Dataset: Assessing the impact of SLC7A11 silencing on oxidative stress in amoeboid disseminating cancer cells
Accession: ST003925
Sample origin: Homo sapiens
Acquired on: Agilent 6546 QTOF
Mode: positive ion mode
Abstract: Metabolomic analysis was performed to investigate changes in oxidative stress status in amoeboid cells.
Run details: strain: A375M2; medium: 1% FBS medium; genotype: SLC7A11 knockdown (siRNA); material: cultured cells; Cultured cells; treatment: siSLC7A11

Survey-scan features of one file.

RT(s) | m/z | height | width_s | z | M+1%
860 | 236.898 | 3.5e4 | 240 | - | -
862 | 444.355 | 4.1e4 | 5 | 1 | 30
862 | 453.376 | 3.3e4 | 5 | 1 | 24
864 | 242.282 | 4.6e4 | 6 | 1 | 17
866 | 345.308 | 2.4e4 | 4 | 1 | 25
869 | 359.324 | 1.0e5 | 6 | 1 | 25
869 | 518.317 | 2.4e4 | 55 | - | -
870 | 608.230 | 2.5e4 | 6 | 1 | 37
871 | 648.222 | 8.6e4 | 6 | 1 | 36
874 | 496.336 | 4.6e4 | 52 | 1 | 30
877 | 368.324 | 3.2e5 | 6 | 1 | 25
881 | 550.428 | 4.6e4 | 6 | 1 | 38
883 | 406.199 | 1.2e5 | 5 | 1 | 33
885 | 345.084 | 4.2e4 | 7 | 1 | 21
886 | 320.256 | 1.1e5 | 5 | 1 | 26
886 | 147.079 | 3.2e4 | 5 | 1 | 10
887 | 336.251 | 4.8e4 | 5 | 1 | 23
894 | 274.272 | 5.5e4 | 5 | 1 | 20
895 | 257.134 | 1.9e5 | 7 | 1 | 15
895 | 213.144 | 9.6e4 | 6 | 1 | 12
896 | 355.366 | 2.3e5 | 8 | 1 | 27
896 | 338.339 | 2.7e4 | 8 | - | -
898 | 423.366 | 1.8e5 | 6 | 1 | 31
899 | 318.298 | 4.2e4 | 4 | 1 | 25
900 | 523.176 | 1.2e5 | 6 | 1 | 26
901 | 288.287 | 1.1e5 | 6 | 1 | 22
906 | 339.371 | 1.3e6 | 8 | 1 | 25
906 | 322.344 | 1.9e5 | 8 | 1 | 28
907 | 505.331 | 3.0e4 | 15 | - | -
909 | 249.219 | 3.3e4 | 14 | 1 | 22
910 | 399.196 | 2.9e4 | 19 | - | -
921 | 351.135 | 6.4e4 | 6 | 1 | 21
923 | 397.180 | 2.6e4 | 7 | 1 | 24
924 | 288.288 | 4.5e4 | 5 | 1 | 21
925 | 648.223 | 3.5e4 | 6 | 1 | 37
928 | 261.223 | 5.6e4 | 6 | 1 | 23
934 | 585.400 | 3.6e4 | 10 | - | -
939 | 288.287 | 3.4e4 | 6 | 1 | 17
940 | 214.251 | 1.4e5 | 6 | 1 | 20
941 | 648.223 | 3.6e5 | 6 | 1 | 35
941 | 664.196 | 4.5e4 | 5 | 1 | 33
943 | 431.092 | 4.5e4 | 5 | 1 | 27
946 | 230.246 | 5.4e4 | 5 | 1 | 19
962 | 158.153 | 6.0e4 | 6 | 1 | 11
964 | 342.370 | 3.5e4 | 5 | 1 | 26
966 | 273.108 | 2.5e4 | 6 | 1 | 15
967 | 648.223 | 5.7e4 | 6 | 1 | 38
967 | 247.129 | 5.0e4 | 6 | 1 | 15
968 | 225.147 | 6.9e4 | 6 | 1 | 15
973 | 277.251 | 2.6e4 | 24 | 1 | 27
976 | 265.103 | 4.1e4 | 6 | - | -
976 | 325.319 | 2.5e4 | 6 | 1 | 25
978 | 412.351 | 1.4e5 | 5 | 1 | 29
979 | 553.383 | 3.6e4 | 29 | - | -
980 | 773.269 | 3.4e4 | 6 | 1 | 41
981 | 553.366 | 3.2e4 | 10 | - | -
984 | 265.103 | 4.1e4 | 7 | 1 | 18
986 | 368.325 | 2.1e5 | 5 | 1 | 27
987 | 309.129 | 6.6e4 | 5 | 1 | 14
987 | 522.352 | 3.8e4 | 27 | 1 | 34
988 | 544.334 | 2.6e4 | 30 | 1 | 35
990 | 253.262 | 1.2e5 | 6 | 1 | 23
991 | 382.340 | 4.3e4 | 5 | 1 | 23
993 | 337.123 | 4.4e4 | 6 | - | -
995 | 214.252 | 1.3e5 | 5 | 1 | 21
998 | 309.129 | 5.6e4 | 7 | 1 | 16
1000 | 270.314 | 6.2e4 | 5 | 1 | 18
1000 | 482.392 | 3.3e4 | 12 | 1 | 31
1001 | 311.144 | 1.1e5 | 11 | 1 | 15
1004 | 287.084 | 6.4e4 | 9 | 1 | 12
1004 | 340.353 | 3.0e4 | 12 | - | -
1005 | 339.335 | 9.7e5 | 6 | 1 | 24
1009 | 553.366 | 5.4e4 | 26 | 1 | 32
1010 | 553.385 | 5.8e4 | 28 | 1 | 38
1010 | 414.267 | 3.3e4 | 22 | - | -
1011 | 537.391 | 2.3e5 | 39 | 1 | 34
1011 | 367.206 | 4.6e4 | 5 | 1 | 27
1012 | 417.141 | 3.6e4 | 4 | 1 | 24
1014 | 333.165 | 2.5e5 | 6 | 1 | 23
1014 | 311.183 | 4.7e4 | 6 | 1 | 22
1014 | 355.147 | 3.8e4 | 6 | 1 | 15
1014 | 255.121 | 3.0e4 | 6 | 1 | 16
1014 | 237.111 | 2.4e4 | 6 | 1 | 13
1017 | 321.324 | 5.9e4 | 8 | 1 | 24
1017 | 268.262 | 2.6e4 | 10 | 1 | 28
1018 | 339.336 | 1.5e7 | 10 | 1 | 29
1018 | 270.277 | 2.2e5 | 9 | 1 | 23
1018 | 340.363 | 2.0e5 | 6 | - | -
1018 | 114.090 | 1.3e5 | 9 | 1 | 8
1018 | 226.251 | 8.4e4 | 10 | 1 | 16
1018 | 266.282 | 5.5e4 | 9 | 1 | 18
1018 | 112.075 | 3.4e4 | 8 | 1 | 11
1018 | 128.106 | 3.2e4 | 8 | 1 | 12
1018 | 280.298 | 2.6e4 | 8 | 1 | 24
1018 | 713.639 | 2.4e4 | 5 | 1 | 43
1019 | 297.288 | 3.1e4 | 6 | 1 | 19
1024 | 466.397 | 3.9e4 | 5 | 1 | 30
1025 | 451.161 | 2.5e4 | 5 | 1 | 32
1028 | 304.298 | 4.6e6 | 5 | 1 | 23
1028 | 212.236 | 2.3e5 | 5 | 1 | 15
1028 | 242.283 | 8.4e4 | 7 | 1 | 20
1031 | 258.278 | 3.7e4 | 6 | 1 | 20
1035 | 412.318 | 4.7e4 | 5 | - | -
1038 | 437.191 | 2.8e5 | 5 | 1 | 27
1038 | 453.164 | 2.4e5 | 5 | 1 | 28
1038 | 474.256 | 5.0e4 | 5 | 1 | 28
1038 | 342.371 | 4.0e4 | 5 | 1 | 24
1038 | 827.464 | 2.6e4 | 5 | 1 | 60
1042 | 464.382 | 1.7e5 | 5 | 1 | 36
1044 | 434.333 | 6.1e4 | 5 | 1 | 28
1044 | 340.355 | 3.5e4 | 5 | 1 | 25
1045 | 554.387 | 3.7e4 | 20 | - | -
1047 | 395.165 | 2.8e4 | 12 | 1 | 27
1048 | 266.282 | 1.3e5 | 6 | 1 | 24
1048 | 268.298 | 5.3e4 | 6 | 1 | 22
1050 | 323.145 | 8.7e5 | 6 | 1 | 16
1050 | 339.118 | 4.7e4 | 6 | 1 | 19
1054 | 321.129 | 4.3e4 | 5 | 1 | 18
1059 | 919.472 | 3.3e4 | 6 | 1 | 50
1062 | 257.113 | 9.8e4 | 7 | 1 | 17
1062 | 399.146 | 5.9e4 | 5 | 1 | 29
1063 | 411.196 | 4.0e4 | 17 | 1 | 22
1064 | 298.345 | 1.4e5 | 5 | 1 | 24
1064 | 332.329 | 2.8e4 | 5 | 1 | 31
1071 | 553.366 | 1.1e5 | 69 | - | -
1075 | 332.329 | 7.2e4 | 5 | 1 | 26
1081 | 819.512 | 3.0e4 | 41 | 1 | 50
1085 | 525.227 | 3.6e4 | 12 | 1 | 29
1086 | 919.473 | 5.9e4 | 5 | 1 | 51
1087 | 516.376 | 1.2e5 | 5 | 1 | 34
1088 | 453.207 | 1.7e5 | 14 | 1 | 27
1088 | 478.319 | 6.3e4 | 5 | 1 | 36
1089 | 435.196 | 1.0e5 | 6 | 1 | 24
1091 | 495.217 | 3.8e4 | 6 | 1 | 33
1094 | 332.330 | 6.5e6 | 5 | 1 | 25
1094 | 240.267 | 3.0e5 | 5 | 1 | 19
1095 | 402.355 | 7.7e4 | 6 | 1 | 31
1097 | 339.110 | 1.3e5 | 6 | 1 | 23
1097 | 167.069 | 2.7e4 | 6 | 1 | 12
1097 | 729.385 | 2.5e4 | 5 | 1 | 42
1098 | 451.191 | 7.8e4 | 9 | 1 | 26
1098 | 823.309 | 4.7e4 | 7 | 1 | 51
1098 | 323.157 | 2.5e4 | 6 | 1 | 22
1100 | 430.241 | 4.0e4 | 60 | - | -
1101 | 363.212 | 3.9e4 | 9 | 1 | 28
1103 | 429.237 | 1.3e5 | 61 | - | -
1103 | 805.545 | 8.1e4 | 18 | - | -
1104 | 803.539 | 4.9e5 | 19 | - | -
1104 | 312.360 | 4.2e4 | 6 | 1 | 25
1107 | 149.022 | 1.4e5 | 66 | - | -
1107 | 413.307 | 6.4e4 | 15 | - | -
1107 | 428.370 | 2.6e4 | 6 | - | -
1108 | 284.329 | 1.2e5 | 6 | 1 | 22
1108 | 411.356 | 3.0e4 | 6 | 1 | 30
1109 | 413.264 | 1.8e6 | 72 | 1 | 28
1109 | 804.542 | 2.7e5 | 18 | - | -
1109 | 392.285 | 2.5e4 | 62 | - | -
1114 | 326.377 | 1.3e7 | 5 | 1 | 28
1114 | 186.220 | 1.7e5 | 5 | 1 | 16
1114 | 184.205 | 4.7e4 | 5 | 1 | 16
1117 | 298.345 | 4.6e4 | 7 | 1 | 22
1119 | 391.282 | 8.6e4 | 65 | - | -
1119 | 413.307 | 6.3e4 | 16 | - | -
1120 | 803.538 | 4.3e5 | 22 | 1 | 59
1122 | 301.139 | 4.2e4 | 26 | - | -
1124 | 927.666 | 2.3e5 | 33 | 1 | 60
1126 | 549.234 | 4.3e4 | 6 | 1 | 35
1126 | 360.360 | 3.1e4 | 5 | 1 | 34
1131 | 773.398 | 4.1e4 | 5 | 1 | 56
1131 | 383.123 | 4.0e4 | 6 | 1 | 28
1131 | 879.515 | 3.1e4 | 6 | 1 | 66
1132 | 365.112 | 5.7e4 | 6 | 1 | 29
1132 | 324.360 | 5.5e4 | 13 | 1 | 22
1133 | 340.392 | 2.4e4 | 5 | 1 | 30
1134 | 367.128 | 2.4e4 | 6 | 1 | 26
1135 | 413.191 | 2.7e4 | 6 | 1 | 29
1137 | 371.115 | 1.1e5 | 5 | 1 | 24
1137 | 147.079 | 3.7e4 | 5 | 1 | 12
1138 | 885.517 | 3.1e4 | 5 | 1 | 56
1139 | 360.360 | 4.1e5 | 5 | 1 | 28
1140 | 509.232 | 7.3e4 | 7 | 1 | 29
1141 | 475.321 | 3.2e4 | 7 | 1 | 26
1143 | 430.386 | 1.2e5 | 6 | 1 | 29
1144 | 431.295 | 5.5e4 | 7 | 1 | 24
1146 | 387.269 | 9.5e4 | 7 | 1 | 22
1148 | 343.244 | 6.3e4 | 7 | 1 | 20
1148 | 421.253 | 5.3e4 | 9 | 1 | 24
1149 | 299.217 | 3.7e4 | 7 | 1 | 18
1150 | 552.266 | 5.1e4 | 7 | 1 | 30
1150 | 530.284 | 3.9e4 | 7 | 1 | 32
1151 | 312.360 | 4.2e4 | 7 | 1 | 22
1151 | 400.376 | 3.8e4 | 5 | 1 | 33
1155 | 289.152 | 5.2e4 | 7 | 1 | 15
1156 | 641.310 | 2.4e4 | 14 | 1 | 41
1161 | 327.155 | 5.1e5 | 8 | 1 | 19
1161 | 241.121 | 2.6e4 | 6 | 1 | 19
1162 | 351.133 | 1.0e5 | 6 | 1 | 26
1162 | 865.536 | 4.4e4 | 6 | 1 | 68
1169 | 359.198 | 9.3e4 | 5 | 1 | 19
1169 | 569.290 | 9.1e4 | 13 | 1 | 31
1169 | 578.282 | 2.9e4 | 6 | 1 | 36
1169 | 556.299 | 2.4e4 | 7 | 1 | 40
1170 | 386.379 | 3.7e5 | 32 | 1 | 31
1170 | 235.168 | 6.4e4 | 6 | 1 | 19
1173 | 567.274 | 4.3e4 | 6 | 1 | 32
1176 | 465.243 | 3.5e4 | 6 | 1 | 29
1177 | 561.227 | 1.4e5 | 5 | 1 | 32
1178 | 340.392 | 3.3e4 | 6 | 1 | 25
1179 | 299.160 | 2.6e5 | 8 | 1 | 22
1179 | 221.116 | 1.0e5 | 8 | 1 | 16
1179 | 294.205 | 3.6e4 | 6 | 1 | 23
1179 | 161.095 | 3.4e4 | 6 | 1 | 13
1179 | 203.105 | 2.5e4 | 7 | 1 | 13
1181 | 607.239 | 2.8e4 | 5 | 1 | 45
1185 | 521.203 | 1.3e5 | 5 | 1 | 33
1189 | 421.217 | 6.5e5 | 5 | 1 | 23
1189 | 479.295 | 4.6e4 | 9 | 1 | 35
1189 | 497.212 | 2.9e4 | 5 | 1 | 27
1189 | 709.467 | 2.5e4 | 7 | 1 | 40
1190 | 489.207 | 1.3e6 | 5 | 1 | 29
1190 | 484.251 | 5.2e4 | 5 | 1 | 28
1190 | 505.180 | 3.4e4 | 5 | 1 | 29
1191 | 365.134 | 3.3e4 | 10 | 1 | 24
1191 | 395.204 | 2.8e4 | 5 | 1 | 27
1193 | 665.441 | 3.6e4 | 6 | 1 | 35
1193 | 669.414 | 2.9e4 | 6 | 1 | 44
1193 | 887.447 | 2.5e4 | 4 | 1 | 51
1195 | 444.306 | 2.5e4 | 6 | - | -
1196 | 421.230 | 2.0e6 | 6 | 1 | 21
1196 | 819.472 | 3.8e5 | 5 | 1 | 40
1196 | 399.248 | 2.4e5 | 5 | 1 | 25
1196 | 321.142 | 6.2e4 | 6 | - | -
